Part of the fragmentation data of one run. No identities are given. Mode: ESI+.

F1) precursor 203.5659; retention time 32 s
96.0241 [19%] 96.0303 [17%] 97.0224 [16%] 97.0287 [16%] 97.0412 [16%] 97.0474 [19%] 98.0259 [20%] 98.9650 [19%]
98.9714 [43%] 98.9777 [56%] 98.9840 [39%] 98.9903 [17%] 99.0156 [17%] 102.0850 [26%] 102.0914 [26%] 102.1171 [48%]
102.1235 [100%] 102.1299 [90%] 102.1364 [36%] 105.9648 [16%] 108.9205 [16%] 113.0012 [23%] 113.0079 [39%] 113.0147 [27%]
113.0214 [19%] 116.9988 [22%] 117.0057 [19%] 127.0713 [19%] 127.0784 [20%] 132.0809 [16%] 132.9875 [16%] 156.9547 [16%]
158.1027 [20%] 158.1107 [18%] 158.9903 [20%] 158.9983 [20%]

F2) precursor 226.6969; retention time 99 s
95.0805 [33%] 95.0867 [50%] 95.0929 [41%] 97.9630 [28%] 97.9693 [31%] 100.0738 [45%] 100.0801 [46%] 100.0865 [28%]
100.1119 [28%] 103.0434 [28%] 103.0498 [47%] 103.0563 [38%] 105.0385 [28%] 105.0450 [42%] 105.0516 [28%] 105.0581 [41%]
105.0646 [71%] 105.0711 [67%] 105.0776 [53%] 105.0841 [35%] 118.9440 [28%] 126.0425 [41%] 126.0496 [100%] 126.0567 [97%]
126.0639 [48%] 132.9509 [31%] 132.9583 [31%] 133.0022 [35%] 146.0593 [35%] 146.0670 [47%] 146.0747 [28%] 149.0913 [43%]
149.0991 [33%] 150.0544 [29%] 214.1011 [31%] 214.1104 [29%]

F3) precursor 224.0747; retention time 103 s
95.0434 [48%] 95.0495 [42%] 95.0805 [67%] 95.0867 [76%] 95.0929 [36%] 99.0219 [38%] 99.0282 [33%] 99.0345 [29%]
99.0409 [44%] 99.0472 [43%] 103.0434 [35%] 103.0498 [45%] 103.0563 [31%] 116.0527 [52%] 116.0596 [64%] 116.0664 [48%]
116.9713 [32%] 117.0675 [31%] 117.0744 [33%] 126.0639 [30%] 128.9250 [31%] 131.0756 [50%] 131.0829 [100%] 131.0902 [96%]
131.0974 [45%] 134.0296 [36%] 134.0369 [37%] 139.0384 [39%] 139.0459 [46%] 139.0534 [35%] 144.9638 [32%] 144.9715 [31%]
158.0468 [34%] 160.0732 [40%] 160.0813 [50%] 184.9909 [36%]

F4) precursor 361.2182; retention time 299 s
95.0372 [50%] 95.0434 [100%] 95.0496 [88%] 99.0409 [33%] 105.0646 [44%] 105.0711 [44%] 113.0214 [41%] 119.0826 [33%]
119.0895 [50%] 119.0965 [39%] 121.0590 [42%] 121.0660 [41%] 121.0939 [33%] 133.0975 [33%] 133.1048 [43%] 135.0757 [48%]
135.0831 [35%] 137.0536 [59%] 137.0611 [58%] 145.1015 [33%] 145.1092 [42%] 147.1128 [37%] 155.0826 [39%] 157.0901 [55%]
157.0981 [52%] 159.1105 [46%] 159.1185 [52%] 159.1265 [37%] 173.1039 [35%] 174.0997 [38%] 199.1413 [39%] 223.1435 [46%]
223.1530 [35%] 227.1075 [33%] 303.1764 [35%] 319.2070 [39%]

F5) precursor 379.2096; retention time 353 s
105.0711 [66%] 107.0857 [86%] 109.0664 [60%] 119.0826 [85%] 123.0798 [55%] 145.0939 [93%] 147.1205 [79%] 157.0981 [63%]
159.0785 [100%] 159.1105 [62%] 171.1127 [55%] 185.0946 [80%] 185.1292 [58%] 186.1329 [54%] 193.1025 [69%] 197.0943 [98%]
197.1299 [63%] 209.1308 [76%] 221.1273 [60%] 249.1622 [94%] 273.1617 [53%] 343.2091 [63%] 361.2170 [66%]

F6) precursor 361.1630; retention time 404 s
95.0372 [56%] 95.0434 [56%] 95.0867 [40%] 105.0646 [39%] 109.0664 [44%] 109.0731 [44%] 119.0826 [39%] 142.0728 [42%]
142.0803 [46%] 143.0813 [40%] 143.0889 [44%] 145.0862 [44%] 145.0939 [100%] 145.1015 [90%] 145.1092 [40%] 159.1105 [49%]
159.1185 [46%] 170.1089 [40%] 171.0878 [40%] 182.1000 [44%] 183.1041 [52%] 183.1127 [50%] 195.1022 [53%] 195.1110 [50%]
207.1152 [50%] 207.1244 [40%] 208.0760 [37%] 208.0852 [38%] 225.1497 [49%] 225.1592 [50%] 231.0967 [45%] 231.1064 [40%]
237.1702 [43%] 241.1478 [38%] 273.1513 [45%] 273.1618 [44%]

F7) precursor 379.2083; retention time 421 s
95.0805 [57%] 95.0867 [52%] 105.0646 [56%] 121.0869 [56%] 121.0939 [52%] 123.0727 [62%] 123.0798 [75%] 123.0868 [56%]
133.0609 [51%] 133.0682 [62%] 133.0755 [56%] 143.0813 [76%] 143.0889 [63%] 145.0939 [60%] 145.1015 [75%] 145.1092 [58%]
147.0820 [51%] 157.0981 [49%] 169.0916 [100%] 169.0999 [92%] 173.0872 [56%] 193.0937 [79%] 193.1025 [90%] 193.1113 [65%]
199.1413 [63%] 199.1503 [66%] 209.1217 [57%] 209.1309 [62%] 211.1378 [54%] 211.1470 [70%] 211.1563 [49%] 218.1062 [52%]
219.1298 [49%] 221.1368 [51%] 279.1669 [55%] 379.2029 [50%]

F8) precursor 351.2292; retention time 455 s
95.0372 [31%] 95.0434 [60%] 95.0496 [56%] 95.0558 [28%] 95.0620 [22%] 95.0682 [22%] 95.0743 [31%] 95.0805 [39%]
95.0867 [36%] 103.0627 [42%] 103.0692 [100%] 103.0756 [100%] 103.0821 [50%] 109.0598 [40%] 109.0664 [40%] 109.0731 [25%]
109.0996 [27%] 109.1062 [23%] 123.0375 [32%] 123.0446 [28%] 123.0868 [23%] 133.1121 [25%] 133.1195 [23%] 144.0782 [25%]
144.0859 [36%] 144.0935 [31%] 145.0939 [29%] 169.0916 [32%] 169.0999 [32%] 183.1127 [23%] 183.1213 [23%] 193.1025 [24%]
197.1210 [35%] 197.1299 [37%] 197.1389 [24%] 199.1144 [22%]

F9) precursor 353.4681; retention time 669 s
95.0744 [44%] 95.0806 [100%] 95.0867 [96%] 95.0929 [46%] 97.0913 [25%] 97.0976 [58%] 97.1038 [59%] 97.1101 [33%]
107.0858 [73%] 109.0996 [67%] 119.0826 [77%] 121.0939 [85%] 123.1150 [58%] 133.0975 [36%] 135.1126 [80%] 145.1016 [29%]
147.1128 [35%] 149.1302 [34%] 159.1186 [25%] 163.1493 [37%] 173.1290 [37%]

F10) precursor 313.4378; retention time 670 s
95.0806 [12%] 95.0867 [13%] 101.0801 [9%] 102.1172 [46%] 102.1236 [99%] 102.1300 [100%] 102.1364 [48%] 105.0581 [10%]
109.0930 [15%] 109.0996 [19%] 109.1062 [16%] 109.1129 [12%] 133.0975 [11%] 133.1048 [9%] 135.0388 [14%] 135.0462 [19%]
135.0536 [16%] 136.0666 [12%] 143.0738 [11%] 147.0743 [10%] 147.0820 [10%] 161.0873 [10%] 161.0954 [22%] 161.1034 [20%]
161.1115 [11%] 161.1357 [10%] 167.0909 [10%] 175.1488 [9%] 183.1127 [10%] 183.1213 [9%] 234.2257 [9%] 257.0837 [14%]
257.0938 [10%] 262.1489 [10%] 287.0637 [12%] 287.0745 [11%]

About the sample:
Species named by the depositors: Fungi
Acquired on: micrOTOF
Preparation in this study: Crude extracts of fungal pure cultures analysed by UPLC-HR-ESI-MS/MS on a micrOTOF instrument.
Sample: material: crude extract of pure culture; setting: root endosphere of plants, Europe; method: UPLC-HR-ESI-MS/MS micrOTOF
Dataset: Metabolomics-based chemotaxonomy of root endophytic fungi - UPLC-HR-ESI-MS/MS dataset
Keywords: Endophytes, Fungi
